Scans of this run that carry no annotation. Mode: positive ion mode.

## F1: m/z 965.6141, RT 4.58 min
Mass | Intensity
158.079 | 4
319.241 | 4
337.186 | 3
337.248 | 20
412.195 | 6
412.283 | 100
413.286 | 31
414.296 | 7
430.295 | 68
431.297 | 21
432.300 | 3
448.301 | 20
449.304 | 5
464.205 | 4
464.280 | 27
465.283 | 7
466.313 | 27
467.314 | 9
482.294 | 4

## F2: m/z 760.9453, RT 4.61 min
Mass | Intensity
339.268 | 4
397.272 | 6
462.268 | 4
464.282 | 100
465.285 | 35
466.282 | 9
482.294 | 18
483.291 | 6
486.265 | 13
487.274 | 4
500.302 | 10
501.309 | 4
504.273 | 26
505.278 | 8
506.278 | 3
522.287 | 92
523.289 | 26
524.285 | 8

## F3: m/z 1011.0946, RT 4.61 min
Mass | Intensity
462.267 | 6
464.283 | 85
465.286 | 24
466.284 | 7
480.277 | 6
482.293 | 47
483.298 | 13
484.296 | 3
498.288 | 6
500.304 | 78
501.308 | 22
502.302 | 7
504.273 | 8
522.285 | 100
523.289 | 32
524.285 | 9
525.290 | 3
999.601 | 12
1000.608 | 9
1001.613 | 4

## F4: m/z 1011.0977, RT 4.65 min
Mass | Intensity
462.266 | 7
464.283 | 87
465.284 | 26
466.287 | 7
480.279 | 5
482.292 | 45
483.295 | 13
484.296 | 4
498.291 | 5
500.303 | 81
501.307 | 25
502.305 | 8
504.271 | 7
522.285 | 100
523.289 | 33
524.292 | 12
999.604 | 15
1000.608 | 8
1001.613 | 4

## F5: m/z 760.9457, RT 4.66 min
Mass | Intensity
339.269 | 5
397.272 | 7
464.282 | 100
465.286 | 28
466.282 | 11
482.290 | 16
483.294 | 6
486.264 | 8
500.306 | 11
501.309 | 3
504.275 | 26
505.275 | 6
522.285 | 77
523.288 | 21
524.289 | 8

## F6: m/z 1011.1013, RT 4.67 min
Mass | Intensity
462.265 | 6
464.282 | 88
465.286 | 25
466.284 | 6
480.281 | 5
482.291 | 42
483.295 | 10
484.298 | 4
498.285 | 4
500.302 | 70
501.307 | 22
502.305 | 8
504.269 | 7
516.303 | 3
522.286 | 100
523.291 | 29
524.288 | 10
999.605 | 13
1000.611 | 7
1001.602 | 3

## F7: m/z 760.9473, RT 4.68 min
Mass | Intensity
339.267 | 7
397.271 | 9
464.180 | 4
464.282 | 100
465.286 | 33
466.287 | 10
482.294 | 22
483.297 | 6
486.268 | 8
500.305 | 16
501.308 | 5
504.277 | 25
505.276 | 8
522.286 | 87
523.292 | 25
524.289 | 9

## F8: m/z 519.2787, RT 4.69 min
Mass | Intensity
126.022 | 9
148.004 | 62
161.132 | 4
199.151 | 5
201.161 | 6
208.063 | 7
215.182 | 9
229.164 | 6
302.144 | 4
321.254 | 7
337.247 | 4
339.268 | 24
340.271 | 7
354.171 | 4
361.251 | 9
379.262 | 5
397.271 | 33
462.262 | 11
463.269 | 5
464.281 | 100
465.286 | 34
466.285 | 13
486.263 | 90
487.264 | 7
502.230 | 23
503.228 | 6
504.274 | 41
505.280 | 6

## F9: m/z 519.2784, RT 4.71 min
Mass | Intensity
126.024 | 11
148.004 | 56
161.136 | 4
175.152 | 4
208.064 | 8
211.150 | 4
215.180 | 7
229.157 | 5
321.258 | 8
337.251 | 6
338.254 | 4
339.267 | 22
340.272 | 5
354.175 | 5
361.252 | 6
397.268 | 30
398.277 | 4
462.267 | 8
463.269 | 5
464.282 | 100
465.286 | 40
466.283 | 10
486.266 | 75
487.266 | 7
502.223 | 22
503.230 | 9
504.276 | 45
505.274 | 5

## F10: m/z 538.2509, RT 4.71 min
Mass | Intensity
157.103 | 1
187.094 | 2
223.062 | 2
299.059 | 1
337.257 | 1
349.154 | 1
355.147 | 1
357.075 | 1
359.029 | 1
413.240 | 1
484.252 | 1
502.227 | 11
503.229 | 2
503.260 | 2
504.208 | 1
505.255 | 1
511.255 | 2
520.111 | 1
520.239 | 29
521.249 | 4
526.196 | 1
530.224 | 1
538.248 | 100

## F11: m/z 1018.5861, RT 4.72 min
Mass | Intensity
462.269 | 14
463.270 | 7
464.283 | 93
465.285 | 26
466.275 | 7
480.280 | 15
481.286 | 5
482.291 | 35
483.293 | 15
484.295 | 6
498.291 | 12
499.286 | 3
500.303 | 66
501.307 | 20
502.310 | 4
504.275 | 9
505.273 | 3
516.296 | 7
517.292 | 3
522.284 | 100
523.286 | 25
524.273 | 4
538.265 | 3
544.263 | 6
999.604 | 6
1000.607 | 5
1015.593 | 4

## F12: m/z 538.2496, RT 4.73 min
Mass | Intensity
147.999 | 4
149.138 | 2
163.024 | 1
188.162 | 1
191.073 | 1
203.190 | 1
253.200 | 1
272.937 | 1
299.064 | 1
363.245 | 2
465.305 | 1
484.233 | 2
485.256 | 2
486.261 | 1
487.268 | 1
502.146 | 1
502.229 | 9
503.226 | 5
518.211 | 2
520.243 | 26
521.134 | 2
521.240 | 7
522.186 | 1
522.251 | 3
538.250 | 100

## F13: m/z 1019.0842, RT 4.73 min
Mass | Intensity
462.269 | 10
463.271 | 4
464.281 | 57
465.282 | 18
466.284 | 7
480.277 | 7
482.292 | 28
483.296 | 9
498.286 | 6
499.287 | 3
500.303 | 48
501.307 | 17
502.283 | 4
502.311 | 5
504.276 | 7
516.295 | 4
522.285 | 100
523.292 | 22
524.286 | 5
544.272 | 5
999.610 | 5
1000.604 | 3

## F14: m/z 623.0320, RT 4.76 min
Mass | Intensity
125.989 | 3
269.938 | 5
287.950 | 5
289.944 | 7
290.926 | 4
291.937 | 4
329.957 | 4
331.953 | 12
333.950 | 4
351.960 | 8
353.954 | 4
373.963 | 4
391.971 | 4
393.969 | 22
395.962 | 4
413.977 | 15
415.973 | 14
416.962 | 4
455.986 | 21
457.986 | 7
475.995 | 25
477.989 | 41
478.988 | 4
540.006 | 100
541.008 | 12
558.016 | 33
559.017 | 4
623.033 | 94

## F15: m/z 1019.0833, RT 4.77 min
Mass | Intensity
462.268 | 11
463.273 | 5
464.283 | 56
465.287 | 13
466.286 | 4
480.272 | 6
482.293 | 25
483.296 | 9
498.286 | 5
499.294 | 4
500.303 | 39
501.309 | 15
502.301 | 3
504.273 | 9
516.299 | 4
522.286 | 100
523.287 | 22
524.282 | 5
544.271 | 6
999.604 | 6
1000.613 | 3

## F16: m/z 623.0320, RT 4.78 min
Mass | Intensity
269.936 | 4
287.948 | 5
289.942 | 8
290.926 | 5
291.940 | 6
311.948 | 4
329.956 | 4
331.956 | 14
333.950 | 5
351.960 | 10
352.947 | 4
353.956 | 5
373.966 | 5
393.970 | 24
395.964 | 5
411.982 | 4
413.977 | 17
415.973 | 17
455.987 | 22
457.979 | 7
475.994 | 25
477.990 | 44
478.986 | 5
540.006 | 100
541.012 | 14
558.016 | 37
559.019 | 5
623.033 | 96

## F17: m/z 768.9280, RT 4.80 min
Mass | Intensity
339.268 | 10
397.277 | 3
462.268 | 3
464.282 | 100
465.285 | 24
466.284 | 10
482.286 | 10
483.294 | 5
486.263 | 5
487.259 | 3
500.298 | 11
501.311 | 4
502.227 | 4
504.271 | 15
522.284 | 29
523.289 | 7
538.280 | 6
539.291 | 3
544.272 | 17
545.273 | 4

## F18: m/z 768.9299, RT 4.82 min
Mass | Intensity
126.022 | 3
302.149 | 3
339.267 | 8
357.268 | 3
397.273 | 5
463.270 | 3
464.176 | 4
464.283 | 100
465.285 | 25
466.275 | 8
467.285 | 4
482.296 | 14
483.272 | 5
483.303 | 5
486.266 | 5
500.232 | 3
500.304 | 10
501.320 | 4
502.222 | 3
503.239 | 4
504.279 | 15
505.264 | 4
522.285 | 29
523.293 | 8
524.276 | 4
525.286 | 4
538.278 | 4
544.265 | 10

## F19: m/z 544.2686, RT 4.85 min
Mass | Intensity
121.100 | 2
155.082 | 2
161.134 | 2
184.071 | 2
229.171 | 2
242.007 | 2
292.103 | 2
292.166 | 2
317.077 | 2
321.250 | 2
339.266 | 6
399.333 | 2
439.307 | 2
464.279 | 2
473.566 | 2
502.218 | 2
518.207 | 2
520.244 | 2
524.244 | 3
525.293 | 2
526.222 | 2
526.272 | 6
527.251 | 4
538.245 | 6
539.216 | 2
541.254 | 3
542.244 | 5
544.268 | 100

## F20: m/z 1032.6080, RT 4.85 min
Mass | Intensity
462.267 | 3
464.282 | 100
465.287 | 28
466.285 | 6
479.290 | 4
482.295 | 30
483.296 | 9
484.298 | 3
500.302 | 30
501.306 | 10
522.274 | 7
544.264 | 4

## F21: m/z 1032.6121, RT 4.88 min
Mass | Intensity
339.265 | 3
462.272 | 3
464.284 | 100
465.286 | 31
466.284 | 7
480.282 | 3
482.291 | 20
483.303 | 6
500.304 | 25
501.302 | 5
522.285 | 4

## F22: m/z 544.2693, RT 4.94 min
Mass | Intensity
110.104 | 2
119.087 | 2
123.087 | 3
124.999 | 2
144.013 | 2
145.097 | 3
147.110 | 2
187.155 | 2
203.178 | 2
205.162 | 2
245.146 | 2
278.120 | 2
279.221 | 2
321.251 | 4
443.295 | 2
520.188 | 2
526.271 | 7
542.281 | 3
544.270 | 100

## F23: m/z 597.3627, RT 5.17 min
Mass | Intensity
113.096 | 4
145.100 | 7
147.118 | 3
157.102 | 3
159.118 | 4
161.133 | 4
199.150 | 3
201.161 | 5
213.162 | 7
215.179 | 5
227.182 | 10
241.197 | 5
253.194 | 4
255.209 | 3
257.191 | 7
259.202 | 3
271.206 | 3
349.291 | 10
367.299 | 100
368.302 | 32
369.303 | 6
385.309 | 16
386.313 | 5

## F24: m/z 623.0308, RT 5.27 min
Mass | Intensity
125.992 | 5
245.939 | 4
267.941 | 5
269.939 | 6
287.949 | 7
289.943 | 8
290.926 | 5
291.940 | 7
329.958 | 7
331.951 | 13
349.967 | 5
351.961 | 11
352.944 | 4
353.958 | 4
373.965 | 4
393.972 | 25
413.973 | 18
415.975 | 11
455.989 | 20
457.983 | 8
475.994 | 23
477.988 | 37
478.984 | 5
540.008 | 100
541.006 | 10
558.016 | 35
559.021 | 4
623.035 | 85

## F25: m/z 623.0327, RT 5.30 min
Mass | Intensity
125.992 | 7
287.943 | 6
289.939 | 6
290.931 | 5
291.934 | 5
292.926 | 5
311.944 | 6
329.953 | 6
331.953 | 15
333.948 | 6
351.958 | 13
352.948 | 5
353.956 | 5
373.960 | 5
393.971 | 25
395.968 | 5
413.974 | 14
415.972 | 13
455.988 | 24
457.982 | 9
475.993 | 24
477.992 | 45
478.988 | 6
539.908 | 6
540.005 | 100
541.010 | 14
558.019 | 35
623.032 | 85

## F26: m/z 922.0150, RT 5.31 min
Mass | Intensity
142.940 | 3
146.984 | 4
177.035 | 3
184.079 | 3
273.133 | 3
307.193 | 3
528.217 | 4
529.268 | 4
544.247 | 3
544.284 | 3
638.979 | 3
922.018 | 100

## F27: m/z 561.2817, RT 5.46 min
Mass | Intensity
142.938 | 59
144.939 | 3
367.343 | 2
441.332 | 6
442.339 | 2
459.335 | 2
464.280 | 2
558.266 | 2
559.263 | 2
561.281 | 100

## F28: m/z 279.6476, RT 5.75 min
Mass | Intensity
95.071 | 4
104.107 | 27
112.992 | 10
124.998 | 10
130.999 | 8
136.933 | 4
147.047 | 6
149.005 | 11
167.023 | 12
181.023 | 7
184.074 | 100
185.074 | 9
190.932 | 4
190.960 | 8
192.957 | 5
193.963 | 4
198.968 | 8
210.963 | 3
216.978 | 19
224.111 | 5
228.982 | 17
240.061 | 4
240.101 | 20
241.108 | 4
244.028 | 7
246.981 | 6
254.974 | 4
258.042 | 7

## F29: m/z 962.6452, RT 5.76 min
Mass | Intensity
104.107 | 21
483.248 | 57
484.206 | 5
484.253 | 11
542.319 | 100
543.249 | 4
543.323 | 32
544.326 | 6

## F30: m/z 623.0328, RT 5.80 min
Mass | Intensity
204.975 | 6
269.938 | 4
287.951 | 5
289.935 | 8
291.917 | 4
292.927 | 5
311.948 | 4
329.955 | 5
331.955 | 11
333.944 | 6
349.969 | 5
351.961 | 11
353.956 | 4
393.972 | 23
395.968 | 6
411.986 | 4
413.974 | 17
415.975 | 15
455.984 | 24
457.978 | 6
475.997 | 25
477.989 | 39
478.985 | 4
540.003 | 95
541.009 | 13
558.013 | 30
559.015 | 4
623.030 | 100

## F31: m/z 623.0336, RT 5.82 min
Mass | Intensity
125.991 | 5
287.951 | 4
289.942 | 8
290.927 | 6
291.936 | 5
311.945 | 4
331.953 | 10
333.956 | 6
351.962 | 11
353.956 | 8
373.963 | 7
391.967 | 4
393.974 | 24
394.975 | 4
395.964 | 5
411.987 | 4
413.979 | 16
415.972 | 15
455.983 | 23
457.982 | 9
475.994 | 26
477.990 | 46
478.983 | 8
539.922 | 10
540.005 | 100
541.005 | 13
558.018 | 30
623.032 | 93

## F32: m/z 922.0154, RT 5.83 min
Mass | Intensity
104.106 | 7
135.003 | 5
186.073 | 4
304.986 | 5
340.135 | 5
351.137 | 5
540.951 | 5
789.992 | 9
922.007 | 100

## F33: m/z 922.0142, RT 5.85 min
Mass | Intensity
135.002 | 4
168.070 | 3
184.078 | 14
260.987 | 3
266.899 | 3
267.145 | 4
301.138 | 4
407.206 | 3
443.287 | 3
457.836 | 3
542.327 | 4
922.016 | 100

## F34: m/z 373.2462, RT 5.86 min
Mass | Intensity
101.850 | 5
126.004 | 5
158.078 | 5
164.122 | 5
184.073 | 100
208.131 | 6
214.114 | 5
215.170 | 5
216.972 | 5
225.148 | 5
250.156 | 47
259.248 | 5
260.159 | 8
306.177 | 11
307.957 | 5
324.186 | 7
325.197 | 5
354.344 | 5

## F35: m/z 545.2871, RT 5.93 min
Mass | Intensity
104.110 | 5
111.115 | 5
125.000 | 4
142.939 | 100
144.932 | 8
144.952 | 4
146.983 | 15
147.118 | 3
184.075 | 36
240.097 | 5
339.286 | 8
340.286 | 3
483.255 | 5
485.243 | 15
486.282 | 4

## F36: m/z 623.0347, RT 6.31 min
Mass | Intensity
184.073 | 4
204.974 | 5
247.927 | 5
269.932 | 4
285.961 | 4
290.923 | 4
311.942 | 5
329.956 | 3
331.954 | 13
333.950 | 5
351.962 | 9
352.951 | 5
354.943 | 4
393.969 | 20
395.964 | 5
413.978 | 16
414.967 | 4
415.971 | 12
455.989 | 21
457.980 | 8
475.994 | 19
477.991 | 43
478.975 | 6
540.007 | 100
541.001 | 9
558.019 | 30
559.012 | 4
623.033 | 87

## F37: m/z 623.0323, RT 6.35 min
Mass | Intensity
274.934 | 4
285.961 | 4
287.947 | 5
289.943 | 8
291.946 | 5
301.139 | 6
309.944 | 6
329.964 | 5
331.952 | 12
332.937 | 5
333.950 | 7
351.959 | 7
353.954 | 7
393.964 | 27
413.981 | 19
415.971 | 16
416.957 | 6
455.984 | 18
457.971 | 5
475.991 | 22
477.987 | 40
478.974 | 6
539.904 | 6
540.006 | 100
541.008 | 14
558.020 | 33
559.013 | 5
623.031 | 98

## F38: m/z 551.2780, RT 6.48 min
Mass | Intensity
116.019 | 6
124.078 | 7
135.006 | 8
142.906 | 9
142.939 | 100
146.986 | 7
148.066 | 7
153.114 | 6
160.952 | 8
184.070 | 36
189.160 | 6
210.089 | 9
341.315 | 6
391.332 | 7

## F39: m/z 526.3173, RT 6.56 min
Mass | Intensity
104.109 | 15
109.100 | 3
155.003 | 7
173.022 | 5
184.074 | 100
185.074 | 6
267.269 | 5
341.246 | 4
341.304 | 40
342.309 | 17
354.300 | 7
524.359 | 5
524.390 | 3

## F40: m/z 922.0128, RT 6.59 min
Mass | Intensity
135.003 | 5
149.023 | 4
184.076 | 20
245.079 | 5
261.024 | 5
301.139 | 50
302.105 | 10
302.144 | 11
421.223 | 7
528.813 | 5
547.332 | 5
724.435 | 5
922.010 | 100

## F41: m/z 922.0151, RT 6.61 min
Mass | Intensity
135.005 | 7
184.071 | 31
301.142 | 40
302.132 | 10
303.251 | 6
344.141 | 5
545.301 | 8
667.448 | 8
712.690 | 6
758.905 | 5
790.006 | 5
922.023 | 100

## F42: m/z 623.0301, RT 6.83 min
Mass | Intensity
165.091 | 26
204.980 | 5
245.943 | 6
269.939 | 5
287.948 | 5
288.939 | 5
289.932 | 12
291.941 | 7
329.959 | 6
331.947 | 11
351.965 | 13
352.941 | 6
353.954 | 7
373.970 | 6
393.972 | 27
395.963 | 7
413.979 | 21
415.975 | 14
416.957 | 6
455.986 | 25
457.976 | 8
475.993 | 25
477.990 | 37
540.006 | 100
541.009 | 11
558.016 | 43
559.006 | 6
623.028 | 89

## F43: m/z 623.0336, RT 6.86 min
Mass | Intensity
125.993 | 7
165.091 | 23
267.937 | 5
269.936 | 4
287.948 | 7
289.946 | 9
290.927 | 6
291.939 | 5
329.968 | 4
331.954 | 15
333.955 | 6
351.962 | 9
352.938 | 5
353.950 | 5
393.966 | 27
395.964 | 5
413.974 | 12
415.976 | 15
416.953 | 5
455.987 | 29
457.992 | 8
475.997 | 25
477.989 | 41
478.989 | 4
540.008 | 100
541.007 | 10
558.021 | 36
623.032 | 97

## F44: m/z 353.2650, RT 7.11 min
Mass | Intensity
125.000 | 10
147.090 | 4
184.073 | 100
185.075 | 11
208.203 | 11
209.209 | 4
227.033 | 4
236.223 | 4
250.151 | 5
264.266 | 21
265.237 | 4

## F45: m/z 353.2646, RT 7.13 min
Mass | Intensity
95.015 | 5
95.078 | 8
95.091 | 7
115.060 | 5
125.002 | 21
184.072 | 100
185.073 | 11
186.077 | 5
208.205 | 13
223.184 | 5
252.128 | 6
264.271 | 24
265.256 | 5
353.268 | 8

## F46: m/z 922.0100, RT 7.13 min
Mass | Intensity
135.006 | 7
184.057 | 7
184.075 | 12
204.091 | 5
260.953 | 4
301.140 | 14
379.844 | 4
453.931 | 4
561.058 | 5
641.108 | 4
666.456 | 6
677.991 | 5
922.010 | 100

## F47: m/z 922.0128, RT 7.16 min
Mass | Intensity
146.963 | 5
155.061 | 5
184.056 | 7
184.078 | 25
260.933 | 7
270.955 | 6
301.137 | 14
302.022 | 6
302.142 | 7
308.962 | 7
432.284 | 6
514.829 | 5
642.413 | 6
725.570 | 11
726.572 | 6
789.989 | 6
922.022 | 100

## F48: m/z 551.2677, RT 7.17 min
Mass | Intensity
115.014 | 3
147.122 | 3
184.067 | 14
217.085 | 6
247.170 | 4
270.138 | 4
308.332 | 4
359.293 | 6
408.173 | 3
433.990 | 3
448.258 | 4
463.251 | 4
478.236 | 31
479.190 | 4
479.249 | 12
489.258 | 4
491.214 | 3
523.264 | 12
524.219 | 4
524.272 | 6
533.249 | 4
551.261 | 100

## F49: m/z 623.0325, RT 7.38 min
Mass | Intensity
269.938 | 5
274.930 | 5
287.951 | 8
289.947 | 8
291.942 | 5
308.943 | 5
309.945 | 4
329.962 | 5
331.952 | 14
351.960 | 11
353.954 | 6
373.964 | 7
393.971 | 22
395.973 | 4
413.979 | 19
414.972 | 7
415.968 | 12
416.951 | 6
455.990 | 24
457.982 | 8
475.997 | 26
477.990 | 35
478.991 | 7
540.006 | 100
541.018 | 13
558.019 | 39
602.024 | 4
623.036 | 88

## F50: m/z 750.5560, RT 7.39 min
Mass | Intensity
105.073 | 5
125.002 | 4
135.057 | 6
146.977 | 4
147.102 | 5
184.073 | 100
185.079 | 11
186.085 | 7
287.230 | 5
321.135 | 6
361.271 | 13
385.287 | 5
395.089 | 4
421.219 | 6
422.238 | 6
569.523 | 4
569.560 | 4
570.523 | 4
692.497 | 6
693.358 | 6

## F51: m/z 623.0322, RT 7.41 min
Mass | Intensity
245.940 | 5
246.916 | 5
269.935 | 7
287.949 | 5
289.942 | 11
290.927 | 5
329.962 | 6
331.953 | 13
351.967 | 8
352.947 | 6
353.958 | 7
373.966 | 6
393.973 | 24
413.975 | 17
414.964 | 5
415.973 | 14
455.986 | 21
457.986 | 9
475.992 | 25
477.931 | 6
477.990 | 45
478.996 | 9
540.008 | 100
541.018 | 12
558.017 | 34
559.028 | 7
602.030 | 5
623.033 | 88

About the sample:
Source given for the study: animalia
MS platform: maXis
Preparation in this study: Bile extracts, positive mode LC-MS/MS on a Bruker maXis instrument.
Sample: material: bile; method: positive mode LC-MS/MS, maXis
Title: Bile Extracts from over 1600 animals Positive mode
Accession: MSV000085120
